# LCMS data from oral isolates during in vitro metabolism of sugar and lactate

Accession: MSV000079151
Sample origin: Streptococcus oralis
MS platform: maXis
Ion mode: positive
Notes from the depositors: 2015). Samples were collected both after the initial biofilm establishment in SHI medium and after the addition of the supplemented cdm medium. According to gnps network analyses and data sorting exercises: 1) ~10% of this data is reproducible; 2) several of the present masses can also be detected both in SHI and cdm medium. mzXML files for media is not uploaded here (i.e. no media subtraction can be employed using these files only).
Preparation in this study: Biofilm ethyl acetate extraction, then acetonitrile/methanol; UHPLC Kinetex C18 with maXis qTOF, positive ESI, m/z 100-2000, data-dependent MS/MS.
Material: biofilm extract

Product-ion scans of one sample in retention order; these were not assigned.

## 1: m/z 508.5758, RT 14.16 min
# above 50% of base peak
508.579 469.326
# 15-50%
470.329
# 4-15%
505.507 471.333 284.296
# below 4%
257.304 190.018 216.925 285.306 240.276 384.473 322.351 497.277 371.899 329.174 469.524 171.005 464.501 256.294 308.185 256.259 437.181 189.018 331.172 254.284 327.233 383.330 227.236 419.332 381.194 376.133 278.094 268.207 135.008 497.729

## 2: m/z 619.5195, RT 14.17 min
# above 50% of base peak
173.081 540.004
# 15-50%
619.527 174.083 455.983 558.031 475.996 477.987 331.948 483.353 309.952 329.931 413.979 236.240 186.961 291.943 579.387 415.974 353.970 480.913 309.004 349.952 393.970 449.369 226.972 330.941
# 4-15%
227.942 616.406 617.617 283.319 351.956 375.967 416.049 433.978 456.987 553.399

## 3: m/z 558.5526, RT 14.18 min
# above 50% of base peak
558.558
# 15-50%
516.509 217.098
# 4-15%
352.893 226.944 150.939 264.094 135.013 285.952 421.899 216.925 271.280 354.892 270.972 420.890 294.935 521.390 284.923 358.199 429.343 258.224 280.272 488.968 415.315 356.897 423.233 332.332 555.587 491.833 420.919 553.878 517.530 556.514 549.185 271.893 286.945

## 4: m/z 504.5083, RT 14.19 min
# above 50% of base peak
504.510
# 15-50%
501.327 184.896 465.312 135.000 216.919 462.360 320.860 371.173 149.028
# 4-15%
185.887 270.313 369.887 257.131 270.981 502.379 256.296 319.948 324.908 463.353 502.501 265.960 445.480 310.075 502.347 284.290 437.194 488.396 501.382 437.247 459.215 240.269 261.123 349.905 310.966 267.276

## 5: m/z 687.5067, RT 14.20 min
# above 50% of base peak
150.127
# 15-50%
619.531 685.435 151.128
# 4-15%
158.962 125.043 309.995 685.615 124.123 125.132 149.132 467.801 528.737 143.083 521.299 132.992 326.869 599.560 413.868 352.902 621.534 265.969 684.567 317.223 366.865 370.917 620.535 640.629 683.602 156.949 118.961 256.264 515.874 294.936 368.885 616.540

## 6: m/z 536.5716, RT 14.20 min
# above 50% of base peak
536.575
# 15-50%
284.294
# below 4%
285.297 494.529 270.319 340.355 533.552 265.957 286.301 493.548 254.288 172.168 90.982 302.306 109.100 450.966 469.317 323.148 255.284 520.600 197.140 160.119 327.348 355.361 256.258 354.368 328.350 310.359 158.961 534.363 254.166 264.265 404.969 498.351 372.955

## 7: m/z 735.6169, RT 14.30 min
# above 50% of base peak
735.622
# 15-50%
362.923 563.496 733.626 244.090 733.578 158.958 226.958 138.129 599.443 698.482 733.744 135.004 210.085 566.874
# 4-15%
592.592 732.573 565.499 697.634 693.613 733.947 200.200 322.348 431.994 201.210 294.929 355.012 468.318 494.533 380.386 463.284 719.750 603.532 640.633 692.588 96.080

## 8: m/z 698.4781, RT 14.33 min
# above 50% of base peak
698.480
# 15-50%
226.947 164.143 696.636 661.300
# 4-15%
605.540 383.331 151.071 83.086 216.926 429.925 171.115 308.937 313.276 491.926 696.574 695.897 453.069 669.462 333.207 338.287 296.301 481.210 629.824 617.474 654.582 695.539 150.123 531.082 695.613 363.936 522.454 602.903 695.685 498.908 562.497

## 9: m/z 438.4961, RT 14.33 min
# above 50% of base peak
438.498
# 4-15%
214.257 135.003 172.113 129.987 226.957 197.962 304.976 354.967 303.962 226.098 218.113 432.665

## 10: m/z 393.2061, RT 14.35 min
# above 50% of base peak
393.211
# 4-15%
158.971 391.191 284.300 259.915 156.994 226.952 391.238 150.126 190.977 257.132 391.388 257.952 189.049 134.999 265.960 389.473 315.192
# below 4%
312.037

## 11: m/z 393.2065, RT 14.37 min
# above 50% of base peak
393.209
# 4-15%
281.049 322.970 265.963 174.085 349.201 226.950 158.964 284.293 374.117 161.019 216.922 150.126 391.340
# below 4%
369.982

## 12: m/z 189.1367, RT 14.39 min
# above 50% of base peak
189.138 149.119
# 15-50%
134.098 150.120
# 4-15%
135.100 187.111 133.068 175.135 148.118 145.089 131.074 129.989 160.106 174.125 146.095 161.110 118.066 175.113

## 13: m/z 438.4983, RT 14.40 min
# above 50% of base peak
438.502
# 4-15%
214.257 304.976 282.308 371.243 219.951 227.951 216.925 371.166 435.447 436.395 124.900 350.348 151.132 305.157 265.963 134.023 150.128 303.161 226.957 321.241

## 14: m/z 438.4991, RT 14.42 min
# above 50% of base peak
438.502
# 4-15%
172.116 270.988 150.131 301.894 371.169 282.278 325.209 128.956 216.919 242.280 354.975 214.258 288.140 135.013 436.391 243.937 186.222 348.993
# below 4%
434.281 372.959 416.992

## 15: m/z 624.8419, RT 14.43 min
# above 50% of base peak
622.029
# 15-50%
623.030
# 4-15%
226.950 393.967 264.271 540.003 420.892 352.902 475.993 351.958 558.019 290.930 477.988 309.953 373.971 274.934 413.976 289.940 333.951 192.965 268.300 283.152 158.967 227.930 520.582 430.908 336.931 270.976 246.920 247.933 301.214 556.868 212.923 268.933 421.891 559.560

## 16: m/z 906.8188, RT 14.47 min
# above 50% of base peak
226.951
# 15-50%
362.933 702.865
# 4-15%
566.902 150.128 158.962 770.848 284.914 430.912 903.167 146.982 197.982 363.071 365.890 268.961 266.054 434.891 544.740 228.955 499.894 835.609 222.182 310.913 218.908 306.891 700.794 769.842 732.750 903.692 904.125 136.106 359.866 202.992 373.163 474.957 841.816

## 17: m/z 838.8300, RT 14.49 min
# above 50% of base peak
226.951 150.127
# 15-50%
566.887 158.963 430.912
# 4-15%
227.959 702.871 634.872 140.146 498.903 836.665 362.929 835.580 799.640 836.173 200.959 792.839 567.890 835.636 654.668 151.132 772.639 447.890 303.227 438.188 626.846 294.943 788.575 135.001 556.861 770.831 136.116 707.522 764.517 770.096 767.795

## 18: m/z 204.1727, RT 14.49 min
# above 50% of base peak
204.175
# 15-50%
174.128 148.113 162.129 188.141
# 4-15%
149.122 189.144 135.112 160.114 136.104 162.913 175.142 159.101 132.085 179.004 161.105 145.094 150.091

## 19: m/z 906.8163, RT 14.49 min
# above 50% of base peak
226.952
# 15-50%
634.864 362.925 702.868 767.604 216.920 566.891 635.859 270.986 903.107 903.163 838.832
# 4-15%
158.966 807.759 835.684 344.177 135.103 294.936 422.869 681.940 150.127 433.841 491.868 292.909 332.340 699.479 872.576 200.951 654.615 712.810 265.958 598.839 135.001 394.892 719.350 488.889

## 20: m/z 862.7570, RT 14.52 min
# above 50% of base peak
150.128
# 15-50%
151.132 226.950 216.919
# 4-15%
592.820 838.837 551.889 612.706 284.275 148.109 478.849 805.555 859.564 589.950 729.780 385.868 536.305 694.696 819.293 135.108 830.393 260.866 566.887 218.920 556.851 558.859 249.919 234.896 378.870 613.115 734.508 859.684 239.959 624.845 703.885 793.602

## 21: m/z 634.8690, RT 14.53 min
# above 50% of base peak
226.949 362.924
# 15-50%
430.911 158.963 363.928
# 4-15%
263.855 150.129 430.834 131.159 632.945 420.875 305.241 159.969 298.922 350.975 545.568 498.900 566.884 364.925 158.991 225.946 322.395 534.353 204.980 501.837 602.644 632.529 228.954 431.907 564.732 294.934 632.616 275.929 352.898 497.832 496.829
